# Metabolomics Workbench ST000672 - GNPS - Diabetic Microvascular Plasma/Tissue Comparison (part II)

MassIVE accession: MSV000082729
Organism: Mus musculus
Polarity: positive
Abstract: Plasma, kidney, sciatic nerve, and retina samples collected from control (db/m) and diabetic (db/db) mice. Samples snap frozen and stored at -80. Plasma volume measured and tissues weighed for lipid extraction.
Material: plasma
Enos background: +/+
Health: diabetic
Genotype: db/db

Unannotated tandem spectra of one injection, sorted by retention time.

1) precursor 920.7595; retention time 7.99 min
> 50 %	589.4750, 591.4972, 629.4798, 835.6563, 869.7280, 885.7162
20–50 %	613.4844
5–20 %	277.2154, 491.3894, 573.4809, 575.4926, 575.5289, 589.4539, 591.4517, 593.5157, 611.4510, 613.4621, 629.5133, 743.5558, 743.5883, 747.6063, 776.5932, 785.6295, 789.6254, 838.7006, 851.7100, 867.7109, 917.8380

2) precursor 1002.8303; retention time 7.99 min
> 50 %	391.2820, 577.5153, 612.5512
5–20 %	149.0241, 167.0336, 279.1576, 313.2750, 339.2900, 949.6974
≤ 5 %	261.1451, 595.5379, 967.7369

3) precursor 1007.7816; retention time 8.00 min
> 50 %	413.2644, 617.5095, 1007.7693

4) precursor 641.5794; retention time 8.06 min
> 50 %	606.5414, 641.5818
20–50 %	340.2928, 341.2967
5–20 %	339.2875, 342.3001, 604.5387, 624.5510
≤ 5 %	605.5369

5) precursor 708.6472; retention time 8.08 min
> 50 %	708.6470
20–50 %	88.1136
5–20 %	663.4525
≤ 5 %	88.0765, 100.1147, 439.2044, 495.2684, 551.3283, 607.3986, 621.5898

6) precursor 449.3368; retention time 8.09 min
> 50 %	59.0638, 449.3380

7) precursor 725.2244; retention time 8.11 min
> 50 %	643.5255, 725.2272
5–20 %	59.0638, 335.1314, 339.2960, 357.2190, 413.2623, 451.3394, 578.5179, 578.5281, 603.5413, 643.5599, 665.4543, 666.4925
≤ 5 %	413.2727, 452.3462, 542.4839, 577.5045, 603.5214, 666.4653

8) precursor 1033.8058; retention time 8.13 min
> 50 %	643.5250
20–50 %	413.2654

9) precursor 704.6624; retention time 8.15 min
> 50 %	704.6597
20–50 %	184.0716
5–20 %	59.0643, 185.0721
≤ 5 %	59.0746, 88.1148, 100.1143, 124.9973, 370.3442, 370.3713, 381.3092, 399.3199, 563.5472, 589.5170, 589.5408, 591.8099, 603.5538, 617.4437, 669.5469, 687.6655

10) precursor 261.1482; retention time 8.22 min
> 50 %	98.9760
20–50 %	99.9783, 159.0295, 201.0655
5–20 %	99.9841, 129.0625, 140.0015, 141.0003, 141.0410, 160.0352, 201.0315
≤ 5 %	163.1685

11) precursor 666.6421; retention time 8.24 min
> 50 %	666.6328
5–20 %	311.2946, 631.5502, 648.6217
≤ 5 %	59.0639, 88.1141, 219.1727, 220.1691, 264.2668, 282.2789, 300.2918, 337.2754, 339.2784, 339.2941, 340.2895, 340.3078, 341.2989, 366.3081, 367.3275, 368.3159, 369.3297, 369.3606, 445.3678, 630.6169, 631.5209, 649.5432, 649.5723, 649.6351

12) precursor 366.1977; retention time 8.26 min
> 50 %	279.0924
20–50 %	88.1135
5–20 %	181.0580, 201.0499, 279.1178
≤ 5 %	348.9854

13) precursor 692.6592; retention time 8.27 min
> 50 %	692.6650
5–20 %	577.5179, 593.5897, 675.6057
≤ 5 %	59.0613, 88.1134, 301.1233, 308.2976, 412.4112, 573.4907, 656.5479, 657.5892, 657.6495, 662.6140, 674.6467

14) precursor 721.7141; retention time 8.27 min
> 50 %	580.5392, 721.7187
20–50 %	579.5409, 604.6036, 622.6133
5–20 %	59.0617, 88.1135, 264.2679, 264.2822, 314.1489, 370.3617, 580.5757, 604.6245, 616.6143, 630.6155, 634.6104, 661.4889, 704.6943
≤ 5 %	135.1173, 184.0715, 262.2659, 586.5886, 661.4701, 703.5576

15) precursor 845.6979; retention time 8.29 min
> 50 %	758.5675, 787.6023
5–20 %	184.0737, 785.5832
≤ 5 %	786.5948, 787.6569, 828.6400

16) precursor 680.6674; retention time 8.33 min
> 50 %	663.4503
20–50 %	607.3889, 680.6666
5–20 %	495.2665, 512.2448, 551.3268
≤ 5 %	59.0621, 439.2070, 568.3104, 662.6517

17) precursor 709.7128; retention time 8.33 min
> 50 %	709.7072
20–50 %	88.1142, 604.6057
5–20 %	264.2675, 604.5821, 622.6041
≤ 5 %	59.0597, 608.3953, 610.6447, 692.6063

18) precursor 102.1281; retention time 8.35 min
> 50 %	102.1295
20–50 %	60.0478, 60.0845
≤ 5 %	58.0675, 74.0984

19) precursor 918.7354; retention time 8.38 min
> 50 %	918.7246
5–20 %	577.5242, 627.4555, 645.4562, 867.7032, 901.7310
≤ 5 %	88.1172, 184.0758, 313.2728, 549.4893, 575.5145, 599.4979, 601.4901, 611.4662, 619.4717, 645.4885, 705.5906, 787.6087, 823.4671, 833.6042, 835.5161, 836.6899, 856.6159, 865.7015, 883.6805, 883.7090, 901.6855, 915.7709

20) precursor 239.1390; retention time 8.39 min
> 50 %	239.1419
20–50 %	105.0366, 163.0756, 170.0754, 197.0921
5–20 %	77.0379, 89.0653, 102.0843, 128.0329, 152.0743, 155.0467, 180.9735, 197.1079, 222.1577
≤ 5 %	127.0482

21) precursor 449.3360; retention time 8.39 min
> 50 %	59.0639, 449.3382
≤ 5 %	366.2211

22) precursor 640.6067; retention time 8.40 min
> 50 %	339.2893, 341.3050, 605.5492
5–20 %	623.5577

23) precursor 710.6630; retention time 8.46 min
> 50 %	88.1137
20–50 %	605.5976, 623.6057
5–20 %	89.1174, 264.2726, 265.2767, 604.5924, 605.6404, 628.6306, 666.5845
≤ 5 %	59.0632, 102.1300, 319.2179, 478.3157, 605.6180

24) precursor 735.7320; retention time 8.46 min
> 50 %	735.7342
20–50 %	88.1134, 630.6157
5–20 %	648.6318
≤ 5 %	184.0711, 264.2661, 575.4512, 618.6289, 733.3712

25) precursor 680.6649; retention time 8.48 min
> 50 %	663.4505, 680.6617
20–50 %	551.3262, 607.3896
5–20 %	59.0628, 495.2657
≤ 5 %	369.3501, 383.3152, 407.3133, 604.6085, 663.5795

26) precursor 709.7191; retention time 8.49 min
> 50 %	709.7097
20–50 %	88.1131
5–20 %	589.5197, 622.5977
≤ 5 %	59.0644, 89.1141, 264.2767, 604.6034, 604.6258, 622.6266, 674.5975, 692.5265, 692.7122

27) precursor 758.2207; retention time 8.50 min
> 50 %	758.2167
5–20 %	184.0727, 281.0517, 341.0154, 415.0382, 429.0878, 503.1051
≤ 5 %	147.0646, 207.0318, 221.0838, 265.0289, 266.9967, 295.1038, 326.9669, 355.0714, 400.9723, 563.0941, 755.7864

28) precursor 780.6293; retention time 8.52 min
> 50 %	597.4843, 721.4788, 780.6266
20–50 %	605.5454
5–20 %	146.9814, 184.0728, 479.3286, 481.3490, 507.3920, 575.5007
≤ 5 %	481.3669, 745.6354

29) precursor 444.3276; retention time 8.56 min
> 50 %	315.1851, 427.3073, 427.3740, 444.3331
20–50 %	185.1164, 233.1926
5–20 %	88.1136, 102.1297, 121.0656, 165.0886, 203.1225, 209.1156, 277.2164, 321.2106, 384.0974, 427.4029
≤ 5 %	133.0771

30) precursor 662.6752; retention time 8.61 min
> 50 %	644.6367
20–50 %	264.2702
5–20 %	88.1129, 282.2809, 525.2145, 626.6358, 645.6293
≤ 5 %	278.2912, 614.6227, 645.6801

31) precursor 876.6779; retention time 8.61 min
> 50 %	603.4599, 605.4811
20–50 %	293.2125, 549.4849
5–20 %	184.0733, 547.4666, 551.5110, 577.5226, 585.4390, 631.4882, 789.6003, 789.6353, 841.6773, 841.7029, 859.7039
≤ 5 %	311.2626, 573.4976, 575.5145, 577.4405, 823.6750, 858.7143, 859.6812

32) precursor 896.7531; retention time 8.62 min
> 50 %	896.7526
20–50 %	589.4819
5–20 %	551.5014, 721.5989, 845.7191
≤ 5 %	227.1270, 239.2370, 277.2173, 293.2118, 313.2741, 465.3536, 467.3749, 491.4135, 505.3888, 561.4817, 605.4731, 623.4827, 827.7158, 838.6862

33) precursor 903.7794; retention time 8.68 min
> 50 %	576.5056, 606.4789, 630.4781
20–50 %	293.2105, 575.5024, 604.4630, 605.4743, 629.4749, 632.4963, 868.7076, 886.7181
5–20 %	294.2117, 574.4867, 603.4601, 612.4719, 631.4958, 850.6994, 852.7131, 885.7344
≤ 5 %	573.4939, 578.5259, 614.4772, 815.6186, 816.7028

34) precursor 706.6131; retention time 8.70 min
> 50 %	385.3486, 706.6085
5–20 %	184.0705, 283.2556, 337.2747, 367.3318, 367.3570, 369.3543, 407.3169, 629.5223, 647.5274, 671.5844, 671.6389, 689.5668
≤ 5 %	88.1152, 370.3491, 409.3776, 413.2519, 454.2224, 573.4877, 688.5757

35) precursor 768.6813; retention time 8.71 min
> 50 %	768.6771
5–20 %	88.1137, 467.3763, 495.3990, 579.5345, 627.5346
≤ 5 %	89.1170, 132.1398, 184.0701, 378.2131, 708.5009, 709.5137, 751.5227, 751.6241, 751.6531

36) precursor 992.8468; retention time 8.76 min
> 50 %	992.8352
20–50 %	874.6577, 888.6760
≤ 5 %	88.1134, 102.1272, 601.5156, 768.5859, 794.5995, 808.6080, 822.6449, 834.6407, 848.6278, 868.6437, 873.6827, 882.6437, 887.6690, 890.6368, 907.7089, 916.6594, 917.6906, 932.6958, 974.6815

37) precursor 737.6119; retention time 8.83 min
> 50 %	88.1141, 632.6291
20–50 %	650.6426
5–20 %	178.9963, 264.2716, 347.2406, 432.2870, 579.5391, 614.6255, 677.4739, 702.5665, 720.5888
≤ 5 %	59.0632, 630.6094, 684.5183, 684.5491, 720.4976

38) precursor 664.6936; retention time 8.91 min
> 50 %	664.6879
20–50 %	88.1138, 496.2700, 552.3295, 608.3958, 629.5276, 646.6520, 647.6761
5–20 %	264.2686, 369.3507, 377.2581, 383.1385, 440.2006, 496.2891, 551.3234, 647.4397, 647.5273, 647.5610, 647.6314, 662.3651
≤ 5 %	369.3661, 495.2655, 563.3925, 577.4194, 607.3852, 628.6333, 647.5497, 647.6986

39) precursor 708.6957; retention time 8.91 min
> 50 %	708.7004
20–50 %	575.5031
5–20 %	59.0633, 411.3469, 435.3488
≤ 5 %	264.2677, 269.3022, 340.3359, 409.3278, 413.2727, 437.3700, 465.3816, 465.3964, 493.4127, 521.4597, 547.4836, 549.4836, 593.5455, 609.6443, 632.6319, 650.6514, 691.4544, 691.5877, 706.3587, 706.4504

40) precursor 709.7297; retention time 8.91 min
> 50 %	59.0635, 412.3521, 436.3482, 576.5059
20–50 %	102.1280, 435.3456, 575.5037, 608.6313, 632.6299
5–20 %	264.2717, 265.2576, 341.2078, 409.3302, 410.3316, 411.3436, 438.3678, 445.3627, 466.4055, 522.4620, 609.6378, 632.6554, 632.6846, 633.6275, 633.6559, 650.6571, 651.6327, 674.6160, 707.4269

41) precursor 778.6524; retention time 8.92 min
> 50 %	575.5029, 743.6205, 778.6588
5–20 %	221.0480, 461.3000, 473.3307, 725.6063, 761.6357
≤ 5 %	88.1145, 193.0165, 237.0428, 489.3297, 491.3462, 521.4497, 547.4644, 551.4989, 595.4732, 731.5873, 760.6586

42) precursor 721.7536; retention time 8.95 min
> 50 %	580.5353, 721.7540
20–50 %	88.1138
5–20 %	59.0638, 370.3480, 397.2763, 421.3726, 451.2247, 634.6370, 686.6121, 704.5649
≤ 5 %	268.2947, 340.2876, 369.3483, 422.3808, 424.3788, 549.4887, 579.5397, 616.6424, 622.6704, 686.6334, 686.7191, 703.6791, 704.7072

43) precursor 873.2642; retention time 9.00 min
> 50 %	873.2659
20–50 %	786.6030
≤ 5 %	59.0635, 184.0734

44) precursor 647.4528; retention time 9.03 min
> 50 %	647.4557
≤ 5 %	235.0473, 264.2694, 265.2719, 279.1932, 291.1118, 347.1823, 369.3453, 369.3616, 441.2960, 591.3843, 629.6420

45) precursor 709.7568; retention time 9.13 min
> 50 %	88.1138, 429.3703
20–50 %	622.6401, 674.7209
5–20 %	177.0907, 331.2651, 341.2082, 373.3037, 409.3694, 413.2580, 427.3420, 428.3884, 656.6608, 674.6274, 692.6432
≤ 5 %	264.2716

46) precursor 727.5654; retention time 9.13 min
> 50 %	727.5601
5–20 %	599.4451, 709.5470
≤ 5 %	88.1152, 219.1005, 231.1055, 243.2065, 272.1734, 341.2025, 343.2108, 359.2204, 359.2368, 369.3533, 507.3604, 507.3858, 507.3985, 517.4023, 518.4270, 559.4017, 575.4436, 587.4384, 599.4146, 616.4462, 709.5846, 710.5774

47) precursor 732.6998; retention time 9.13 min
> 50 %	732.6941
5–20 %	88.1127, 184.0755
≤ 5 %	102.1303, 203.1823, 369.3506, 370.3512, 371.3566, 383.3250, 383.3459, 547.3380, 591.5489, 697.6409, 714.6938, 715.4950, 715.6898, 715.7094

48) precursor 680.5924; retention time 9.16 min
> 50 %	663.4478, 680.5957
20–50 %	369.3499, 551.3287, 607.3923
5–20 %	383.3312, 439.2083, 495.2607, 580.5089
≤ 5 %	365.3299, 645.5464, 662.5858

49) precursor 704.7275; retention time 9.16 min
> 50 %	616.4763, 686.5518
20–50 %	615.4690, 687.5558
5–20 %	88.1122, 184.0755, 247.1281, 248.1356, 317.2025, 318.2097, 335.2183, 336.2230, 369.3475, 383.3379, 564.4420, 587.4893, 605.4782, 633.4672, 633.4888, 669.5510, 702.3248
≤ 5 %	319.2227, 365.3182, 408.3360, 429.3757, 586.4910, 600.4536, 630.5019

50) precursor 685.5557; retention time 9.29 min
> 50 %	685.5592
5–20 %	317.2071, 429.3746, 467.4123
≤ 5 %	161.1328, 207.0278, 412.3534, 439.3766, 440.3758, 468.4041, 495.4358, 496.4455, 625.3143, 683.3552

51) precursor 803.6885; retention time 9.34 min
> 50 %	413.2647, 803.6820
5–20 %	59.0634
≤ 5 %	184.0741, 301.1367
